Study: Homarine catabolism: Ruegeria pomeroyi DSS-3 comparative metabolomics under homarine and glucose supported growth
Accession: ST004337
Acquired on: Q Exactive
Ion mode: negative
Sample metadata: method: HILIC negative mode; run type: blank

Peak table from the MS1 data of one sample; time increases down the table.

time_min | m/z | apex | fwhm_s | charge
10.57 | 227.3352 | 4.3e4 | 14 | -
10.59 | 122.0348 | 1.3e5 | 9 | -
10.59 | 90.0085 | 9.7e4 | 7 | -
10.59 | 121.0395 | 9.5e4 | 16 | -
10.59 | 300.9041 | 7.4e4 | 54 | -
10.59 | 134.0713 | 4.3e4 | 6 | -
10.59 | 146.0350 | 3.9e4 | 16 | -
10.59 | 129.0293 | 3.7e4 | 10 | -
10.59 | 108.0384 | 3.5e4 | 12 | -
10.59 | 203.0931 | 3.0e4 | 7 | -
10.61 | 61.0011 | 2.0e5 | 7 | -
10.61 | 160.0507 | 4.5e4 | 10 | -
10.62 | 93.0081 | 5.7e4 | 16 | -
10.62 | 61.0259 | 5.5e4 | 31 | -
10.62 | 61.0366 | 4.8e4 | 10 | -
10.62 | 133.0396 | 4.5e4 | 6 | -
10.62 | 185.0823 | 4.4e4 | 5 | -
10.62 | 188.0928 | 3.4e4 | 10 | -
10.62 | 191.0931 | 3.3e4 | 6 | -
10.62 | 117.9275 | 3.0e4 | 15 | -
10.64 | 130.0399 | 1.7e5 | 15 | -
10.64 | 202.0728 | 6.7e4 | 9 | -
10.64 | 167.0568 | 5.7e4 | 45 | -
10.64 | 96.0554 | 5.6e4 | 41 | -
10.64 | 201.0774 | 3.8e4 | 8 | -
10.64 | 68.9945 | 3.3e4 | 7 | -
10.64 | 119.0239 | 3.2e4 | 13 | -
10.64 | 99.0551 | 2.9e4 | 9 | -
10.65 | 156.9507 | 4.7e4 | 45 | -
10.67 | 143.1067 | 9.3e4 | 14 | -
10.67 | 173.9610 | 4.7e4 | 23 | -
10.67 | 254.9065 | 4.3e4 | 48 | -
10.69 | 61.0259 | 4.2e4 | 16 | -
10.70 | 218.9629 | 4.8e4 | 44 | -
10.72 | 61.0162 | 1.2e5 | 8 | -
10.72 | 214.0800 | 9.1e4 | 56 | -
10.72 | 193.0136 | 6.4e4 | 11 | -
10.72 | 72.0078 | 4.9e4 | 24 | -
10.75 | 149.0234 | 4.8e4 | 7 | -
10.75 | 195.9052 | 4.5e4 | 17 | -
10.75 | 164.0821 | 3.7e4 | 20 | -
10.75 | 258.9211 | 3.0e4 | 15 | -
10.77 | 146.0448 | 3.3e4 | 11 | -
10.79 | 272.8832 | 6.9e4 | 36 | -
10.79 | 196.9360 | 3.8e4 | 23 | -
10.79 | 89.0132 | 3.0e4 | 10 | -
10.80 | 61.0167 | 1.3e5 | 15 | -
10.82 | 210.0589 | 7.1e4 | 19 | -
10.82 | 175.9535 | 4.8e4 | 29 | -
10.82 | 170.9960 | 4.5e4 | 42 | -
10.82 | 171.1382 | 4.1e4 | 74 | -
10.82 | 82.0479 | 3.8e4 | 34 | -
10.82 | 188.0926 | 3.1e4 | 11 | -
10.83 | 239.1398 | 6.3e4 | 27 | -
10.83 | 371.8681 | 6.3e4 | 23 | -
10.83 | 166.9564 | 5.9e4 | 42 | -
10.83 | 314.8734 | 4.7e4 | 30 | -
10.87 | 256.9141 | 4.0e4 | 22 | -
10.88 | 61.0038 | 5.9e4 | 27 | -
10.88 | 150.9370 | 4.3e4 | 25 | -
10.88 | 61.0060 | 4.3e4 | 14 | -
10.88 | 227.2011 | 3.5e4 | 7 | -
10.88 | 228.9150 | 3.1e4 | 7 | -
10.90 | 228.9314 | 6.8e4 | 32 | -
10.90 | 87.0187 | 6.8e4 | 40 | -
10.90 | 113.0344 | 6.3e4 | 74 | -
10.90 | 134.0712 | 5.3e4 | 34 | -
10.90 | 152.0342 | 5.0e4 | 61 | -
10.90 | 316.8786 | 4.4e4 | 28 | -
10.92 | 354.8659 | 9.3e4 | 38 | -
10.92 | 68.9944 | 4.6e4 | 7 | -
10.92 | 216.0884 | 3.5e4 | 7 | -
10.92 | 135.0664 | 3.3e4 | 13 | -
10.93 | 194.9052 | 2.7e5 | 74 | -
10.93 | 322.8859 | 5.7e4 | 26 | -
10.93 | 473.2823 | 4.0e4 | 8 | -
10.95 | 116.9273 | 2.8e5 | 41 | -
10.95 | 210.9132 | 5.7e4 | 61 | -
10.97 | 156.9540 | 5.7e4 | 43 | -
10.97 | 287.9116 | 3.5e4 | 8 | -
10.97 | 191.0563 | 2.9e4 | 10 | -
10.98 | 65.0132 | 2.3e5 | 13 | -
10.98 | 216.9213 | 6.1e4 | 87 | -
10.98 | 167.0567 | 5.2e4 | 10 | -
10.98 | 195.0504 | 3.0e4 | 5 | -
10.98 | 170.0451 | 3.0e4 | 6 | -
11.00 | 90.0085 | 6.1e4 | 16 | -
11.02 | 115.0057 | 5.6e4 | 39 | -
11.02 | 176.9284 | 5.0e4 | 60 | -
11.02 | 157.0113 | 4.7e4 | 9 | -
11.03 | 157.0509 | 1.8e5 | 11 | -
11.03 | 133.0508 | 1.7e5 | 7 | -
11.03 | 234.9321 | 1.4e5 | 71 | -
11.03 | 198.0778 | 1.0e5 | 9 | -
11.03 | 146.0713 | 9.6e4 | 33 | -
11.03 | 137.0346 | 9.0e4 | 15 | -
11.03 | 284.2675 | 8.0e4 | 46 | -
11.03 | 133.0589 | 6.7e4 | 10 | -
11.03 | 160.0506 | 6.4e4 | 9 | -
11.03 | 61.0030 | 6.4e4 | 9 | -
11.03 | 172.0619 | 6.1e4 | 20 | -
11.03 | 144.9744 | 5.1e4 | 30 | -
11.03 | 108.0554 | 5.0e4 | 33 | -
11.03 | 227.3352 | 4.9e4 | 13 | -
11.03 | 201.0774 | 4.0e4 | 9 | -
11.03 | 170.9959 | 3.4e4 | 9 | -
11.05 | 112.0140 | 5.8e4 | 54 | -
11.05 | 98.0598 | 5.0e4 | 14 | -
11.06 | 142.0499 | 2.4e5 | 14 | -
11.06 | 94.9623 | 3.3e4 | 11 | -
11.08 | 173.0448 | 1.2e5 | 13 | -
11.08 | 82.0479 | 5.7e4 | 11 | -
11.08 | 110.0428 | 5.1e4 | 8 | -
11.08 | 135.0552 | 4.7e4 | 57 | -
11.08 | 161.0823 | 4.5e4 | 8 | -
11.08 | 165.0772 | 3.7e4 | 11 | -
11.08 | 190.0728 | 3.7e4 | 19 | -
11.08 | 100.0028 | 3.1e4 | 9 | -
11.10 | 131.0352 | 1.9e5 | 7 | -
11.10 | 205.1592 | 1.3e5 | 133 | -
11.10 | 188.9386 | 6.7e4 | 31 | -
11.10 | 166.0498 | 3.7e4 | 14 | -
11.10 | 191.0930 | 3.2e4 | 6 | -
11.11 | 336.8986 | 4.5e4 | 19 | -
11.13 | 341.1091 | 4.0e4 | 10 | -
11.13 | 216.0884 | 3.8e4 | 7 | -
11.13 | 196.9359 | 3.1e4 | 7 | -
11.15 | 116.9273 | 2.4e5 | 42 | -
11.15 | 61.0165 | 2.2e5 | 10 | -
11.15 | 175.9535 | 3.7e4 | 9 | -
11.16 | 473.2822 | 3.7e4 | 11 | -
11.16 | 316.8784 | 3.2e4 | 8 | -
11.18 | 235.1211 | 6.9e4 | 76 | -
11.18 | 117.0909 | 3.2e4 | 7 | -
11.19 | 152.0455 | 5.8e4 | 14 | -
11.19 | 397.0037 | 3.3e4 | 10 | -
11.21 | 127.0501 | 9.5e4 | 12 | -
11.21 | 100.0391 | 6.0e4 | 8 | -
11.21 | 117.9275 | 4.8e4 | 9 | -
11.21 | 61.0263 | 4.5e4 | 4 | -
11.22 | 161.0447 | 1.3e5 | 9 | -
11.22 | 319.0268 | 1.1e5 | 10 | -
11.24 | 167.0429 | 9.0e4 | 12 | -
11.24 | 129.0545 | 4.7e4 | 30 | -
11.26 | 98.9478 | 2.7e5 | 206 | -
11.26 | 61.0168 | 1.9e5 | 13 | -
11.26 | 221.1542 | 4.5e4 | 16 | -
11.26 | 239.1398 | 4.4e4 | 17 | -
11.26 | 82.0478 | 4.1e4 | 5 | -
11.26 | 95.9835 | 3.9e4 | 11 | -
11.26 | 161.0823 | 3.8e4 | 10 | -
11.26 | 258.9209 | 3.7e4 | 7 | -
11.26 | 156.9954 | 3.4e4 | 11 | -
11.26 | 170.9960 | 3.2e4 | 13 | -
11.27 | 116.0341 | 4.4e4 | 20 | -
11.29 | 110.9840 | 4.0e4 | 9 | -
11.29 | 116.9584 | 3.8e4 | 9 | -
11.30 | 350.0439 | 5.5e4 | 14 | -
11.30 | 160.0506 | 4.9e4 | 8 | -
11.32 | 61.0357 | 1.4e5 | 12 | -
11.32 | 429.0181 | 7.4e4 | 13 | -
11.32 | 165.0772 | 5.2e4 | 5 | -
11.32 | 525.0061 | 4.5e4 | 10 | -
11.32 | 72.0078 | 3.6e4 | 8 | -
11.34 | 287.9115 | 5.1e4 | 10 | -
11.34 | 336.8985 | 4.4e4 | 10 | -
11.35 | 209.9336 | 4.6e4 | 27 | -
11.37 | 373.0226 | 1.2e5 | 19 | -
11.37 | 61.0034 | 7.3e4 | 11 | -
11.37 | 61.0260 | 5.9e4 | 32 | -
11.37 | 173.9609 | 5.2e4 | 24 | -
11.38 | 156.9507 | 5.5e4 | 37 | -
11.40 | 129.0909 | 7.1e4 | 115 | -
11.40 | 129.0293 | 4.8e4 | 26 | -
11.40 | 89.0231 | 4.5e4 | 62 | -
11.41 | 311.9015 | 2.2e5 | 36 | -
11.43 | 226.0539 | 1.5e5 | 35 | -
11.43 | 218.9628 | 7.4e4 | 36 | -
11.45 | 61.0007 | 3.4e5 | 36 | -
11.45 | 254.9066 | 6.0e4 | 26 | -
11.45 | 215.0671 | 4.8e4 | 15 | -
11.45 | 134.8639 | 4.3e4 | 29 | -
11.45 | 84.9894 | 4.2e4 | 33 | -
11.46 | 101.0595 | 1.2e5 | 51 | -
11.46 | 371.8682 | 5.3e4 | 53 | -
11.48 | 136.9355 | 7.0e4 | 19 | -
11.48 | 176.9283 | 6.6e4 | 21 | -
11.48 | 116.0341 | 4.3e4 | 5 | -
11.49 | 155.9460 | 3.4e5 | 136 | -
11.49 | 233.9238 | 2.9e5 | 126 | -
11.49 | 234.9214 | 2.0e5 | 87 | -
11.49 | 78.9656 | 1.4e5 | 46 | -
11.49 | 294.8881 | 8.4e4 | 46 | -
11.49 | 175.9534 | 5.6e4 | 19 | -
11.49 | 152.0342 | 4.5e4 | 34 | -
11.49 | 195.9052 | 3.6e4 | 16 | -
11.51 | 133.0588 | 3.8e4 | 10 | -
11.53 | 156.9431 | 2.3e5 | 145 | -
11.53 | 370.8686 | 2.0e5 | 36 | -
11.53 | 107.0431 | 1.9e5 | 10 | -
